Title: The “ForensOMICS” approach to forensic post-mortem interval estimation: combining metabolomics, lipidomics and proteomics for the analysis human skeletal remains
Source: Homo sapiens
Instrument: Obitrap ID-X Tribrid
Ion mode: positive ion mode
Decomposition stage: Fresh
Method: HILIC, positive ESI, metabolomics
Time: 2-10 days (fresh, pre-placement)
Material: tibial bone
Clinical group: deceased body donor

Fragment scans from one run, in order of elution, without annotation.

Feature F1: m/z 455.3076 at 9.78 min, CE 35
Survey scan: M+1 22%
#m/z,intensità
67.9000,0.11
70.0647,0.27
91.8990,0.10
134.1285,0.09
136.9373,0.11
160.8970,0.10
177.9924,0.09
201.9700,0.11
337.4109,0.10
455.3082,1.00

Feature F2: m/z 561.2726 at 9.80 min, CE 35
#m/z,intensità
73.0049,0.03
77.9491,0.03
112.0641,0.03
196.9234,0.03
295.8728,0.04
433.2076,0.05
546.1296,0.04
561.2743,1.00

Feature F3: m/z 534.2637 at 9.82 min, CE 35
#m/z,intensità
89.0592,0.08
136.0476,0.04
249.1018,0.04
377.2844,0.04
435.1947,0.06
516.2499,0.05
534.2631,1.00

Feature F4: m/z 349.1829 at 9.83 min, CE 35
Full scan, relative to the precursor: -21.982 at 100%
#m/z,intensità
75.0300,0.40
89.0592,0.43
90.9760,1.00
104.8781,0.38
142.9888,0.36
151.0962,0.37

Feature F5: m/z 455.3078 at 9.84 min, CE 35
#m/z,intensità
66.0199,0.21
70.0647,0.50
197.9781,0.23
221.8810,0.28
408.8556,0.23
421.7278,0.25
455.3076,1.00

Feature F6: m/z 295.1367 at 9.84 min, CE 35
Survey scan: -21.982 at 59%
#m/z,intensità
90.9762,0.20
136.8605,0.08
152.8298,0.08
181.0783,0.09
194.0893,0.61
214.0372,0.08
234.2720,0.08
251.1118,0.09
295.1366,1.00

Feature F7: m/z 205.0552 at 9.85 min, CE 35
#m/z,intensità
59.0531,0.17
65.9229,0.18
66.0859,0.17
75.0061,0.19
113.0177,0.19
132.0143,0.20
205.0554,1.00

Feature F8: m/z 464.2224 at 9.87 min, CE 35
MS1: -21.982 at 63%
#m/z,intensità
73.9514,0.07
80.9789,0.07
87.0086,0.07
89.9832,0.06
249.0551,0.09
282.2847,0.07
428.8234,0.07
464.2245,1.00

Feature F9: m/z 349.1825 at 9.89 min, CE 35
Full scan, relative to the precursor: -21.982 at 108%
#m/z,intensità
65.0604,0.19
90.9762,1.00
104.9554,0.18
118.0815,0.17
151.0957,0.25
181.9106,0.22
237.8015,0.20
288.9583,0.18

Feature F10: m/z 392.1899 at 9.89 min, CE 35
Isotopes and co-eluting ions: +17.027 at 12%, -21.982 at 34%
#m/z,intensità
86.0595,0.59
113.8386,0.29
189.0862,1.00
197.7628,0.30
203.2369,0.30
368.1392,0.29

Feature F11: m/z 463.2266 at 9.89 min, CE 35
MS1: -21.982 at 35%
#m/z,intensità
108.9734,0.04
113.0021,0.04
140.9500,0.04
191.8004,0.04
353.3630,0.04
463.2264,1.00

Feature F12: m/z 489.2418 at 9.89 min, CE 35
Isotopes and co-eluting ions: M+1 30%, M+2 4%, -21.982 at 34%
#m/z,intensità
72.0264,0.02
123.9943,0.02
191.0402,0.02
287.7491,0.02
291.3362,0.02
296.3300,0.02
319.1363,0.03
325.8738,0.02
333.1539,0.02
361.1839,0.07
390.1742,0.17
489.2416,1.00

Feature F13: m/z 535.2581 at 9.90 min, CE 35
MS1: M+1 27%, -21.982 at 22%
#m/z,intensità
89.0593,0.04
265.1256,0.06
322.1463,0.04
346.1482,0.03
459.3174,0.03
480.8860,0.03
535.2576,1.00

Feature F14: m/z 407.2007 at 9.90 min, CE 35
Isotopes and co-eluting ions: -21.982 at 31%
#m/z,intensità
65.0366,0.08
113.0628,0.08
133.1590,0.09
148.9911,0.09
224.2022,0.09
310.9658,0.09
348.1636,0.19
356.7681,0.08
386.7596,0.08
407.2005,1.00

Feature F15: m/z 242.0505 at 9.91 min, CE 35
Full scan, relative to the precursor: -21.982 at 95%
#m/z,intensità
62.9814,0.74
70.0647,0.67
122.0077,0.40
177.0703,0.38
242.0498,1.00

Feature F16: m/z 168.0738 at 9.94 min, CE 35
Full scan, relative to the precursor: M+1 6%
#m/z,intensità
62.9772,0.28
66.0409,0.29
84.9592,0.50
85.9624,0.44
113.0875,0.27
115.0070,0.32
135.9850,0.30
168.0737,1.00

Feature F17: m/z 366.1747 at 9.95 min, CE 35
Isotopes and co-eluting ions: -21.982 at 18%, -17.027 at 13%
#m/z,intensità
260.2029,0.06
300.9953,0.06
366.1743,1.00

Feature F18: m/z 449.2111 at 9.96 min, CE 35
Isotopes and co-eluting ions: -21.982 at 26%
#m/z,intensità
155.0891,0.05
210.2393,0.05
217.9111,0.06
260.7557,0.05
419.2025,0.09
431.1995,0.10
449.2111,1.00

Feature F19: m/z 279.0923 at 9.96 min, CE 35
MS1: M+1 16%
#m/z,intensità
59.9851,1.00
85.0251,0.90
85.9324,0.82
194.0793,0.96

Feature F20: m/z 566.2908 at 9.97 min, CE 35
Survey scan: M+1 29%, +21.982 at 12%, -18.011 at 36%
#m/z,intensità
143.0971,0.10
144.9755,0.09
155.0810,0.13
169.0963,0.21
173.0915,0.11
226.1176,0.27
285.9474,0.10
341.1805,0.16
347.3637,0.10
351.0790,0.10
406.4545,0.11
438.5029,0.10
451.2292,0.17
566.2901,1.00

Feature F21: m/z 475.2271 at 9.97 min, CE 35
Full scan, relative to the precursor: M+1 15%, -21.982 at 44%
#m/z,intensità
80.8789,0.02
177.8813,0.02
182.2303,0.02
208.1037,0.03
378.1742,0.03
406.1689,0.03
430.2063,0.03
475.2259,1.00

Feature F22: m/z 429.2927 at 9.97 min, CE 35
#m/z,intensità
70.0648,0.15
240.1797,0.10
245.0041,0.10
284.2079,0.17
285.1675,0.10
429.2919,1.00

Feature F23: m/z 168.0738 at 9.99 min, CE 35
#m/z,intensità
64.9991,0.24
84.9593,0.73
106.9516,0.19
145.9944,0.20
168.0738,1.00

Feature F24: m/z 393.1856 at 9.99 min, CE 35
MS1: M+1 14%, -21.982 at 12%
#m/z,intensità
63.0676,0.02
64.0015,0.02
65.9975,0.03
90.9761,0.05
95.0248,0.02
174.8654,0.03
193.1530,0.03
194.0889,0.03
251.1103,0.03
260.1553,0.03
265.1256,0.04
316.1186,0.03
375.2674,0.03
393.1849,1.00

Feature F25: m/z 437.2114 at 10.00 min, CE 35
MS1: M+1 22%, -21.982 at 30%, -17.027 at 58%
#m/z,intensità
79.8866,0.05
110.1484,0.04
120.1409,0.05
165.8561,0.05
178.8575,0.05
208.2068,0.04
216.2007,0.06
219.9008,0.05
238.1149,0.06
274.2783,0.05
425.2414,0.05
437.2105,1.00

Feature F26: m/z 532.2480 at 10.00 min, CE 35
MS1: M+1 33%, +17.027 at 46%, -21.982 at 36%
#m/z,intensità
78.9924,0.02
81.9737,0.02
108.9175,0.02
298.8621,0.02
333.1502,0.02
390.1749,0.05
413.0811,0.02
491.0175,0.02
525.4752,0.02
532.2490,1.00

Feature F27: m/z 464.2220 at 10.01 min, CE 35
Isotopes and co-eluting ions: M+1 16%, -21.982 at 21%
#m/z,intensità
73.0284,0.05
74.0398,0.05
85.9559,0.05
89.0592,0.06
151.8898,0.05
184.9834,0.05
260.1049,0.07
265.1257,0.09
381.2823,0.06
447.4057,0.06
464.2234,1.00

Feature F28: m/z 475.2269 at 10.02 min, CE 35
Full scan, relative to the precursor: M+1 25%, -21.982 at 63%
#m/z,intensità
70.9924,0.02
122.0652,0.02
146.9607,0.02
181.8065,0.02
208.1049,0.03
262.2125,0.02
269.7477,0.02
275.1102,0.02
297.8885,0.02
376.3753,0.02
378.1740,0.06
430.2050,0.03
457.2155,0.02
475.2259,1.00

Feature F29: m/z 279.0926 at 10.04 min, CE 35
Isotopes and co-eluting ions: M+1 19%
#m/z,intensità
61.3013,0.48
63.7432,0.50
71.2107,0.47
79.7032,0.42
97.0014,0.43
147.3326,0.63
147.3425,0.74
147.3521,0.91
147.3616,1.00
147.3708,0.82
150.1168,0.50
173.4640,0.93
247.3439,0.49
271.1275,0.54

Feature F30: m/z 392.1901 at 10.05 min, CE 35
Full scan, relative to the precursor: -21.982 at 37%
#m/z,intensità
134.0818,0.04
170.7905,0.03
264.1303,0.10
341.0399,0.04
392.1900,1.00

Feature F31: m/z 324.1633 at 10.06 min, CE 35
#m/z,intensità
92.0607,0.22
138.9846,0.20
152.8148,0.19
324.1635,1.00

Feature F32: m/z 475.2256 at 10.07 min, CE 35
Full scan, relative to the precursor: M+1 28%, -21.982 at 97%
#m/z,intensità
69.0396,0.08
69.9764,0.07
73.1032,0.08
116.8935,0.09
119.9871,0.08
150.8873,0.09
188.8910,0.08
376.3302,0.10
421.7747,0.08
475.2262,1.00

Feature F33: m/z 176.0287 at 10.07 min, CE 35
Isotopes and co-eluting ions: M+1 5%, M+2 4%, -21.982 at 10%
#m/z,intensità
52.0576,0.27
65.8848,0.25
65.8867,0.32
74.9629,0.22
86.0554,0.33
100.8897,0.23
104.1417,0.21
110.0909,0.26
121.9156,0.26
150.8710,0.27
176.0287,1.00

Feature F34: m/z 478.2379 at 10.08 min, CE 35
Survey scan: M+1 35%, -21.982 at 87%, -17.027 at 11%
#m/z,intensità
137.0006,0.04
180.8053,0.03
186.9426,0.03
253.9734,0.04
271.0269,0.03
294.1027,0.04
322.1829,0.03
478.2371,1.00

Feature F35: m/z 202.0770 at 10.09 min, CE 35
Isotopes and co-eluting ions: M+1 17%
#m/z,intensità
102.0907,0.04
108.1454,0.03
185.1633,0.04
202.0769,1.00

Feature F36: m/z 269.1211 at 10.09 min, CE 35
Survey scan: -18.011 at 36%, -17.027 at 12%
#m/z,intensità
101.0218,0.22
110.0707,0.63
173.1658,0.17
225.0956,0.21
225.9172,0.17
269.1212,1.00

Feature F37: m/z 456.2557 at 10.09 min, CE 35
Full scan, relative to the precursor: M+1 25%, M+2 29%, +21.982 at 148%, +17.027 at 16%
#m/z,intensità
70.0648,0.74
116.8407,0.19
129.1016,0.44
147.1431,0.22
180.0327,0.20
327.0369,0.23
439.2867,0.23
452.1277,0.20
456.2550,1.00

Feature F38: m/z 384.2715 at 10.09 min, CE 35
#m/z,intensità
70.0647,0.23
112.0863,0.10
117.0906,0.10
129.1017,0.17
148.8534,0.08
152.1877,0.08
211.1548,0.16
213.2558,0.08
294.0265,0.10
367.2433,0.13
384.2712,1.00

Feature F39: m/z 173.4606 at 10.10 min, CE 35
#m/z,intensità
62.2713,0.44
76.4020,0.49
80.1086,0.44
86.0594,0.53
86.8803,0.45
147.2787,0.45
147.3407,0.54
147.3507,0.75
147.3602,0.96
147.3691,0.95
147.3788,1.00
163.5647,0.43
169.6823,0.44
173.4579,0.66

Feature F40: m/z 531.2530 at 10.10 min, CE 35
#m/z,intensità
71.9295,0.08
75.9327,0.08
84.9502,0.07
84.9552,0.07
170.9535,0.08
191.9250,0.09
221.2610,0.08
357.6813,0.09
432.1831,0.09
531.2518,1.00

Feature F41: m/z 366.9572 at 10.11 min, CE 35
#m/z,intensità
64.0612,0.65
153.0764,0.88
208.9740,1.00
348.2426,0.76

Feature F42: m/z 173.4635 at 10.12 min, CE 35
#m/z,intensità
56.0245,0.79
70.0649,1.00
86.0359,0.89
122.0337,0.85
130.0544,0.76

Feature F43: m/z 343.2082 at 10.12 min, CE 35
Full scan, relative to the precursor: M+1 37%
#m/z,intensità
70.0647,0.62
130.0859,0.31
145.1585,0.20
151.9292,0.17
167.1322,0.17
232.0987,0.17
343.2077,1.00

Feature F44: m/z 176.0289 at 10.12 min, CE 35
#m/z,intensità
58.3931,0.21
70.6438,0.19
99.8588,0.19
100.8266,0.20
105.5666,0.19
117.2772,0.17
123.4145,0.20
141.2749,0.19
145.9129,0.20
173.4611,0.59
176.0286,1.00

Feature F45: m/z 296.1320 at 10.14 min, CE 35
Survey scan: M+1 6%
#m/z,intensità
57.0480,0.05
70.0648,0.09
91.0178,0.05
111.1456,0.06
139.9816,0.05
268.7846,0.06
296.1319,1.00

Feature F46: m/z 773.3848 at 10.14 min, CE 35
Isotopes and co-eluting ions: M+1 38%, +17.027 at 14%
#m/z,intensità
100.9779,0.05
103.9036,0.05
106.8843,0.05
127.0862,0.08
256.1281,0.11
263.1043,0.22
319.8451,0.09
320.1266,0.20
417.1793,1.00
434.1435,0.08
474.2006,0.67
669.2023,0.10
759.6029,0.09
773.3870,0.71

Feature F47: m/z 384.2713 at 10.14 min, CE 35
#m/z,intensità
62.9595,0.11
70.0646,0.26
90.8624,0.11
96.9374,0.12
99.8510,0.13
117.0903,0.18
129.1019,0.13
154.8023,0.13
211.1544,0.33
287.2003,0.13
375.4044,0.12
384.2713,1.00

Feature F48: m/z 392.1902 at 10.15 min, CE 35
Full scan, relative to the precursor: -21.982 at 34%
#m/z,intensità
74.9458,0.04
80.9725,0.05
100.9008,0.04
102.9878,0.04
310.8164,0.05
392.1897,1.00

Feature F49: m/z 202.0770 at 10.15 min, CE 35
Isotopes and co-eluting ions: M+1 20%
#m/z,intensità
57.8898,0.03
58.0646,0.04
58.9370,0.03
70.9817,0.03
72.0798,0.03
84.0800,0.03
103.8617,0.03
114.8700,0.03
123.8920,0.03
132.9267,0.03
134.0795,0.03
202.0768,1.00

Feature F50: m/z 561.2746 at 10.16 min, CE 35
#m/z,intensità
87.9441,0.05
112.1277,0.04
195.9494,0.05
220.1475,0.06
362.1790,0.11
408.4453,0.05
419.2021,0.06
546.9390,0.05
561.2739,1.00

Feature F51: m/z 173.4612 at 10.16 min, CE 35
#m/z,intensità
59.9002,0.35
70.0648,0.93
86.0595,0.54
116.0701,1.00
133.1486,0.39

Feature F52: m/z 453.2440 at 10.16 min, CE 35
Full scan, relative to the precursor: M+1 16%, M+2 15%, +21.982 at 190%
#m/z,intensità
70.0648,0.78
80.0370,0.30
82.0088,0.28
127.0859,0.45
155.0810,0.52
172.9225,0.26
217.9016,0.33
228.1330,0.76
340.9293,0.30
357.3150,0.28
453.2437,1.00

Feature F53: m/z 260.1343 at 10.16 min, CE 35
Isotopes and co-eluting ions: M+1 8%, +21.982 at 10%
#m/z,intensità
70.0648,1.00
83.8850,0.49
84.9309,0.45
86.0084,0.52
96.0928,0.43
117.0693,0.51
145.1582,0.47
260.1345,0.85

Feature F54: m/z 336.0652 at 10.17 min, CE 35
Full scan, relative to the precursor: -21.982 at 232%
#m/z,intensità
63.1530,0.21
74.0548,0.26
107.5778,0.21
160.2556,0.23
162.3149,0.22
165.6450,0.22
173.4582,1.00
336.0648,0.62

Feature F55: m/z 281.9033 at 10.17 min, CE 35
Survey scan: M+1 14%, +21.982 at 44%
#m/z,intensità
57.0862,0.58
82.0111,0.45
90.9761,1.00
93.0936,0.47
94.9488,0.44
174.1793,0.40
228.1191,0.49

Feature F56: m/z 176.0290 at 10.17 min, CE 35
#m/z,intensità
51.9198,0.37
90.1113,0.38
115.8426,0.39
176.0284,1.00

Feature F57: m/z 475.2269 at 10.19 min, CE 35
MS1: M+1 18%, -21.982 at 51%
#m/z,intensità
105.1340,0.03
178.0839,0.03
307.1370,0.06
475.2257,1.00

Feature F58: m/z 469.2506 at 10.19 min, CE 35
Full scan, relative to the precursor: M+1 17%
#m/z,intensità
70.0647,0.24
89.0592,0.14
130.9916,0.07
134.0652,0.07
162.8071,0.07
237.1340,0.10
309.3306,0.09
361.9930,0.09
469.2505,1.00

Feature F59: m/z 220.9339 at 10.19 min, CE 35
#m/z,intensità
65.0959,0.28
90.9761,1.00
105.0694,0.31
179.9431,0.26
208.1791,0.26

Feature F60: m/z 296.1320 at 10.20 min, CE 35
#m/z,intensità
93.8591,0.22
127.8642,0.28
150.9230,0.28
160.8560,0.25
172.0335,0.27
178.0823,0.26
296.1320,1.00
